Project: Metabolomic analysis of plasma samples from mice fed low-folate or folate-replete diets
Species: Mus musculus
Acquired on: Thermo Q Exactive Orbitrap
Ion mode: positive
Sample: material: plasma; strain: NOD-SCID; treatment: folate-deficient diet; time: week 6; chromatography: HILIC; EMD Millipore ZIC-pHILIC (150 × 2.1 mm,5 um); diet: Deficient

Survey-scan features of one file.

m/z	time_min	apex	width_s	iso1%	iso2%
214.029	17.83	1.5e5	8	-	-
73.195	17.83	1.5e5	12	-	-
213.110	17.85	1.0e6	20	-	-
771.782	17.85	4.8e5	15	-	-
694.846	17.85	4.2e5	15	-	-
917.764	17.85	3.7e5	21	-	-
84.963	17.85	3.0e5	9	-	-
778.827	17.85	2.6e5	20	-	-
413.266	17.85	2.4e5	28	-	-
137.108	17.85	1.6e5	9	-	-
826.738	17.87	1.1e6	14	-	-
497.855	17.87	1.0e6	12	-	-
612.837	17.87	1.0e6	13	-	-
128.961	17.87	7.6e5	16	-	-
477.846	17.87	6.8e5	13	-	-
749.800	17.87	6.6e5	14	-	-
791.791	17.87	6.1e5	13	-	-
727.819	17.87	5.2e5	13	-	-
813.774	17.87	4.9e5	17	-	-
447.347	17.87	4.9e5	10	-	-
274.898	17.87	4.8e5	15	-	-
709.783	17.87	4.7e5	9	-	-
659.777	17.87	4.2e5	12	-	-
526.831	17.87	3.8e5	15	-	-
751.772	17.87	3.8e5	12	-	-
169.980	17.87	3.2e5	21	-	-
793.765	17.87	3.1e5	20	-	-
519.822	17.87	3.1e5	15	-	-
292.920	17.87	2.9e5	20	-	-
824.765	17.87	2.8e5	15	-	-
976.664	17.87	2.7e5	12	-	-
939.747	17.87	2.5e5	13	-	-
73.196	17.87	2.4e5	5	-	-
635.321	17.87	2.0e5	9	-	-
213.036	17.87	1.9e5	29	-	-
633.849	17.87	1.7e5	13	-	-
760.791	17.89	1.0e6	15	-	-
342.886	17.89	1.0e6	15	-	-
413.860	17.89	9.9e5	14	-	-
623.828	17.89	8.3e5	14	-	-
928.757	17.89	7.9e5	15	-	-
780.800	17.89	7.8e5	10	-	-
954.682	17.89	7.3e5	14	-	-
844.773	17.89	7.1e5	15	-	-
718.802	17.89	7.0e5	10	-	-
601.847	17.89	6.2e5	14	-	-
740.783	17.89	4.5e5	21	-	-
870.700	17.89	4.4e5	15	-	-
875.774	17.89	3.7e5	21	-	-
436.356	17.89	3.2e5	12	-	-
795.736	17.89	2.6e5	13	-	-
674.837	17.89	2.5e5	9	-	-
253.059	17.89	1.9e5	14	-	-
804.757	17.91	1.2e6	16	-	-
906.774	17.91	1.2e6	15	-	-
742.756	17.91	1.1e6	14	-	-
466.856	17.91	1.1e6	13	-	-
539.847	17.91	9.7e5	14	-	-
285.029	17.91	9.1e5	17	-	-
711.755	17.91	8.7e5	14	-	-
583.810	17.91	8.6e5	13	-	-
678.768	17.91	8.3e5	13	-	-
603.819	17.91	8.3e5	14	-	-
594.802	17.91	8.0e5	13	-	-
707.809	17.91	7.5e5	14	-	-
645.810	17.91	7.0e5	15	-	-
382.878	17.91	6.8e5	15	-	-
784.734	17.91	5.4e5	13	-	-
769.809	17.91	4.9e5	15	-	-
731.752	17.91	4.9e5	13	-	-
656.801	17.91	4.8e5	15	-	-
802.783	17.91	4.8e5	15	-	-
528.856	17.91	4.7e5	17	-	-
833.784	17.91	4.6e5	17	-	-
822.741	17.91	4.4e5	13	-	-
864.782	17.91	4.0e5	13	-	-
886.764	17.91	3.6e5	17	-	-
866.757	17.91	3.6e5	10	-	-
948.764	17.91	3.5e5	12	-	-
908.745	17.91	3.1e5	9	-	-
84.963	17.91	3.0e5	9	-	-
248.931	17.91	2.9e5	17	-	-
866.725	17.91	2.7e5	10	-	-
562.328	17.91	2.1e5	7	-	-
488.869	17.91	1.8e5	9	-	-
70.754	17.91	1.1e5	8	-	-
782.773	17.93	1.3e6	15	-	-
466.841	17.93	1.3e6	14	-	-
519.839	17.93	1.3e6	13	-	-
625.785	17.93	1.0e6	12	-	-
561.828	17.93	1.0e6	16	-	-
800.810	17.93	8.9e5	13	-	-
526.883	17.93	8.4e5	15	-	-
634.819	17.93	8.0e5	13	-	-
884.791	17.93	7.9e5	13	-	-
968.774	17.93	6.9e5	14	-	-
687.800	17.93	5.9e5	7	-	-
990.755	17.93	5.6e5	10	-	-
464.857	17.93	5.2e5	17	-	-
932.702	17.93	4.7e5	20	-	-
360.878	17.93	4.0e5	17	-	-
700.765	17.93	3.5e5	8	-	-
897.755	17.93	2.7e5	14	-	-
413.873	17.93	2.5e5	15	-	-
606.294	17.93	2.3e5	13	-	-
647.782	17.93	2.2e5	22	-	-
659.275	17.93	1.8e5	7	-	-
316.906	17.93	1.6e5	10	-	-
75.200	17.93	1.6e5	6	-	-
381.877	17.95	1.3e6	17	-	-
581.837	17.95	1.2e6	15	-	-
696.819	17.95	7.7e5	15	-	-
643.837	17.95	7.2e5	12	-	-
729.792	17.95	6.5e5	7	-	-
234.905	17.95	5.9e5	18	-	-
128.937	17.95	5.1e5	17	-	-
855.764	17.95	3.7e5	16	-	-
610.864	17.95	3.2e5	20	-	-
677.812	17.95	3.1e5	15	-	-
853.791	17.95	2.9e5	16	-	-
637.794	17.95	2.9e5	15	-	-
107.070	17.95	2.9e5	3	-	-
689.773	17.95	2.9e5	13	-	-
520.340	17.95	2.7e5	8	-	-
274.791	17.95	2.6e5	10	-	-
959.756	17.95	2.5e5	14	-	-
128.973	17.95	2.4e5	13	-	-
837.716	17.95	2.3e5	15	-	-
504.849	17.95	2.0e5	12	-	-
359.896	17.95	1.8e5	8	-	-
540.348	17.95	1.6e5	9	-	-
150.027	17.95	1.6e5	19	-	-
74.060	17.95	1.4e5	132	-	-
236.922	17.97	1.3e6	18	-	-
447.849	17.97	1.1e6	16	47	-
393.864	17.97	1.1e6	15	-	-
550.838	17.97	1.1e6	13	-	-
665.819	17.97	8.1e5	14	-	-
685.827	17.97	7.8e5	12	-	-
572.804	17.97	6.3e5	14	-	-
667.792	17.97	5.3e5	16	-	-
817.719	17.97	4.7e5	15	-	-
235.128	17.97	4.3e5	22	-	-
590.855	17.97	4.2e5	7	-	-
559.855	17.97	3.9e5	10	-	-
811.801	17.97	3.6e5	17	-	-
455.864	17.97	3.6e5	16	-	-
699.795	17.97	3.4e5	15	-	-
193.081	17.97	3.2e5	21	-	-
487.868	17.97	2.8e5	15	-	-
234.823	17.97	2.7e5	10	-	-
286.928	17.97	2.4e5	13	-	-
166.975	17.99	1.3e6	29	-	-
593.806	17.99	3.7e5	14	-	-
655.831	17.99	3.4e5	15	-	-
234.933	17.99	3.0e5	8	-	-
340.714	17.99	1.6e5	13	-	-
317.997	17.99	1.3e5	13	-	-
128.914	18.01	1.2e6	12	-	-
128.991	18.01	1.1e6	12	-	-
128.964	18.01	3.4e5	10	-	-
235.011	18.01	2.1e5	9	-	-
252.025	18.04	6.1e5	28	-	-
296.051	18.04	4.2e5	30	-	-
91.075	18.04	2.4e5	378	-	-
140.972	18.04	2.1e5	22	-	-
186.944	18.04	1.2e5	16	-	-
976.666	18.06	3.3e5	6	-	-
420.318	18.06	2.4e5	123	-	-
362.022	18.06	1.5e5	13	-	-
180.964	18.10	2.1e5	20	-	-
150.121	18.10	1.3e5	91	-	-
135.096	18.14	4.3e5	14	-	-
135.097	18.14	3.5e5	5	-	-
208.191	18.16	2.1e5	311	-	-
970.415	18.16	1.6e5	8	-	-
323.907	18.16	1.1e5	15	-	-
447.346	18.16	9.3e4	8	-	-
430.872	18.18	5.5e5	15	-	-
408.890	18.18	2.1e5	11	-	-
576.828	18.18	1.4e5	13	-	-
103.955	18.18	1.3e5	114	-	-
364.900	18.20	8.3e5	14	-	-
192.965	18.20	7.6e5	13	-	-
218.944	18.20	2.5e5	14	-	-
748.762	18.20	1.3e5	9	-	-
620.818	18.20	1.2e5	11	-	-
115.075	18.20	9.7e4	78	-	-
536.836	18.22	3.7e5	17	-	-
182.949	18.22	1.2e5	18	-	-
492.873	18.22	1.1e5	9	-	-
152.972	18.24	4.5e5	14	-	-
228.007	18.24	4.1e5	19	-	-
135.096	18.24	4.0e5	14	-	-
470.865	18.24	3.9e5	16	-	-
642.800	18.24	2.2e5	12	-	-
334.873	18.24	1.2e5	10	-	-
250.891	18.26	9.9e5	12	-	-
242.963	18.26	4.0e5	14	-	-
348.926	18.26	3.0e5	11	-	-
111.979	18.26	2.0e5	15	-	-
257.935	18.26	1.7e5	12	-	-
626.827	18.26	1.1e5	12	-	-
308.934	18.28	2.7e5	10	-	-
414.898	18.28	2.2e5	12	-	-
454.891	18.28	2.0e5	12	-	-
520.863	18.28	1.6e5	10	-	-
363.899	18.28	9.4e4	11	-	-
189.113	18.28	9.2e4	108	-	-
184.920	18.30	4.7e5	18	-	-
396.848	18.30	3.8e5	34	-	-
502.813	18.30	1.7e5	32	-	-
136.998	18.30	1.2e5	14	-	-
332.953	18.30	1.1e5	11	-	-
252.890	18.30	9.1e4	5	-	-
219.195	18.30	9.1e4	112	-	-
290.884	18.32	9.4e5	37	-	-
356.856	18.32	5.0e5	37	-	-
97.006	18.32	2.1e5	14	-	-
163.092	18.32	1.8e5	17	-	-
138.919	18.32	1.6e5	17	-	-
568.784	18.32	1.5e5	26	-	-
282.955	18.32	1.2e5	10	-	-
130.952	18.32	1.2e5	14	-	-
398.924	18.32	1.1e5	7	-	-
674.747	18.32	9.0e4	24	-	-
273.909	18.32	9.0e4	24	-	-
94.930	18.34	9.4e5	6	-	-
78.956	18.34	8.8e5	8	-	-
197.172	18.34	1.1e5	19	-	-
298.929	18.34	9.3e4	23	-	-
127.953	18.36	1.2e5	13	-	-
266.865	18.38	5.0e5	31	-	-
135.144	18.38	2.1e5	36	-	-
429.239	18.38	1.2e5	34	-	-
292.882	18.38	1.1e5	34	-	-
141.110	18.40	7.8e5	20	8	-
173.057	18.40	5.5e5	19	-	-
200.894	18.40	2.5e5	18	-	-
224.912	18.40	2.4e5	24	-	-
195.039	18.40	1.5e5	14	-	-
89.068	18.40	1.1e5	17	-	-
252.049	18.42	8.3e5	47	-	-
306.858	18.42	5.8e5	31	-	-
282.839	18.42	4.2e5	23	-	-
135.107	18.42	4.1e5	97	-	-
372.829	18.42	3.8e5	29	-	-
96.928	18.42	2.7e5	13	-	-
478.794	18.42	2.1e5	29	-	-
212.105	18.42	1.4e5	18	-	-
153.132	18.42	1.4e5	115	-	-
518.787	18.42	1.4e5	27	-	-
332.162	18.42	9.3e4	34	-	-
534.761	18.42	9.0e4	24	-	-
166.144	18.42	8.9e4	74	-	-
462.820	18.44	2.6e5	37	-	-
229.120	18.44	2.4e5	22	-	-
266.151	18.44	9.4e4	31	-	-
308.856	18.44	9.2e4	23	-	-
178.873	18.46	5.3e5	16	-	-
135.096	18.46	3.7e5	24	-	-
290.269	18.46	1.4e5	121	-	-
210.089	18.46	1.3e5	26	-	-
216.868	18.46	1.2e5	14	-	-
600.732	18.46	1.1e5	19	-	-
143.927	18.46	9.5e4	13	-	-
198.923	18.48	5.1e5	22	-	-
404.777	18.48	1.4e5	18	-	-
160.967	18.48	1.1e5	30	-	-
284.837	18.48	9.2e4	14	-	-
412.822	18.50	2.5e5	33	-	-
428.796	18.50	1.7e5	23	-	-
288.007	18.50	1.1e5	16	-	-
240.886	18.50	9.7e4	13	-	-
388.803	18.52	2.7e5	20	-	-
298.813	18.52	1.7e5	17	-	-
444.770	18.52	1.3e5	13	-	-
322.832	18.54	3.1e5	24	-	-
218.103	18.54	2.6e5	35	-	-
494.768	18.54	1.7e5	23	-	-
259.130	18.54	1.1e5	37	-	-
80.049	18.56	1.2e5	113	-	-
374.828	18.56	1.0e5	17	-	-
338.806	18.58	1.5e5	16	-	-
584.758	18.60	1.1e5	30	-	-
146.980	18.62	5.7e5	84	-	-
421.173	18.62	3.3e5	48	-	-
510.742	18.62	1.3e5	20	-	-
163.075	18.64	9.8e4	32	-	-
212.084	18.66	1.9e5	26	-	-
232.040	18.68	1.1e5	22	-	-
87.044	18.74	1.5e5	126	-	-
123.055	18.74	1.4e5	120	-	-
135.108	18.78	3.5e5	7	-	-
175.090	18.78	1.1e5	114	-	-
202.180	18.80	2.3e5	283	-	-
212.104	18.80	2.1e5	13	-	-
118.086	18.84	1.2e6	80	-	-
95.060	18.84	9.4e5	63	-	-
152.047	18.88	3.0e5	118	-	-
88.076	18.90	7.3e5	305	-	-
365.207	18.92	1.8e5	88	-	-
138.055	18.92	1.2e5	101	-	-
235.913	18.94	1.1e5	88	-	-
673.229	18.96	1.5e5	69	-	-
209.069	18.96	1.2e5	83	-	-
212.081	18.96	8.9e4	13	-	-
212.109	19.00	1.2e5	13	-	-
181.939	19.02	9.9e4	41	-	-
212.104	19.06	2.6e5	47	-	-
228.196	19.06	2.6e5	88	-	-
434.334	19.06	9.3e4	40	-	-
234.918	19.08	3.8e5	78	-	-
276.196	19.08	3.5e5	98	-	-
166.097	19.08	1.7e5	122	-	-
135.107	19.10	4.0e5	63	-	-
168.138	19.10	1.8e5	111	-	-
219.174	19.10	1.3e5	57	-	-
172.116	19.16	1.5e5	75	-	-
166.975	19.16	1.1e5	74	-	-
327.008	19.18	2.6e5	341	-	-
135.096	19.20	3.8e5	55	-	-
217.107	19.22	9.6e4	107	-	-
226.937	19.22	8.9e4	66	-	-
212.033	19.24	1.9e5	70	-	-
212.178	19.24	1.3e5	48	-	-
135.110	19.24	1.1e5	14	-	-
125.071	19.26	5.5e5	126	-	-
212.106	19.26	2.9e5	37	-	-
400.244	19.26	1.8e5	75	-	-
135.144	19.26	1.6e5	12	-	-
233.915	19.26	1.4e5	98	-	-
185.127	19.26	9.1e4	69	-	-
95.060	19.28	1.0e6	34	-	-
115.112	19.28	1.0e6	75	-	-
135.060	19.28	2.2e5	11	-	-
215.094	19.28	1.7e5	89	-	-
212.109	19.28	1.2e5	8	-	-
226.180	19.32	9.5e4	94	-	-
109.101	19.36	1.8e5	108	-	-
241.155	19.36	1.6e5	86	-	-
405.199	19.38	3.6e5	68	-	-
212.081	19.38	1.3e5	27	-	-
186.944	19.40	1.8e5	69	-	-
121.966	19.40	1.5e5	117	-	-
193.134	19.40	1.4e5	75	-	-
84.044	19.40	1.1e5	113	-	-
135.096	19.42	3.6e5	28	-	-
329.005	19.44	2.3e5	128	-	-
173.137	19.44	1.1e5	82	-	-
208.154	19.44	9.1e4	113	-	-
112.087	19.46	7.3e5	118	-	-
156.077	19.46	2.7e5	83	-	-
128.071	19.46	1.1e5	114	-	-
274.932	19.46	1.1e5	49	-	-
212.085	19.48	3.2e5	71	-	-
313.175	19.50	1.3e5	96	-	-
164.930	19.50	1.0e5	71	-	-
244.933	19.52	9.4e4	43	-	-
202.922	19.54	1.4e5	64	-	-
165.088	19.54	8.9e4	83	-	-
378.874	19.56	9.2e4	72	-	-
383.217	19.58	3.1e5	87	-	-
126.055	19.58	1.3e5	113	-	-
139.050	19.58	1.1e5	106	-	-
128.082	19.58	9.7e4	82	-	-
135.097	19.60	3.6e5	16	-	-
123.964	19.60	1.2e5	53	-	-
118.086	19.62	1.2e6	39	-	-
95.060	19.62	9.5e5	10	-	-
104.071	19.62	3.3e5	84	-	-
126.103	19.62	2.2e5	261	-	-
135.145	19.62	1.3e5	8	-	-
186.124	19.64	1.3e5	117	-	-
171.113	19.66	1.3e6	112	-	-
90.091	19.66	3.8e5	126	-	-
111.055	19.70	1.7e5	123	-	-
257.149	19.70	1.4e5	72	-	-
149.060	19.70	1.1e5	107	-	-
304.899	19.70	9.5e4	51	-	-
239.139	19.72	5.3e5	87	15	-
452.880	19.72	1.6e5	45	-	-
261.121	19.72	1.3e5	53	-	-
144.066	19.72	1.2e5	111	-	-
116.115	19.72	1.0e5	112	-	-
213.094	19.74	2.4e5	84	-	-
194.118	19.76	2.6e5	87	-	-
173.117	19.76	1.1e5	105	-	-
257.968	19.78	9.9e4	46	-	-
212.087	19.80	3.0e5	18	-	-
212.176	19.80	1.5e5	13	-	-
273.960	19.80	9.6e4	48	-	-
101.060	19.82	6.7e5	30	-	-
135.097	19.82	3.5e5	8	-	-
135.108	19.82	3.4e5	5	-	-
212.106	19.82	3.0e5	14	-	-
135.143	19.82	2.1e5	18	-	-
352.921	19.82	1.7e5	28	-	-
120.024	19.82	1.4e5	59	-	-
203.223	19.82	1.3e5	120	-	-
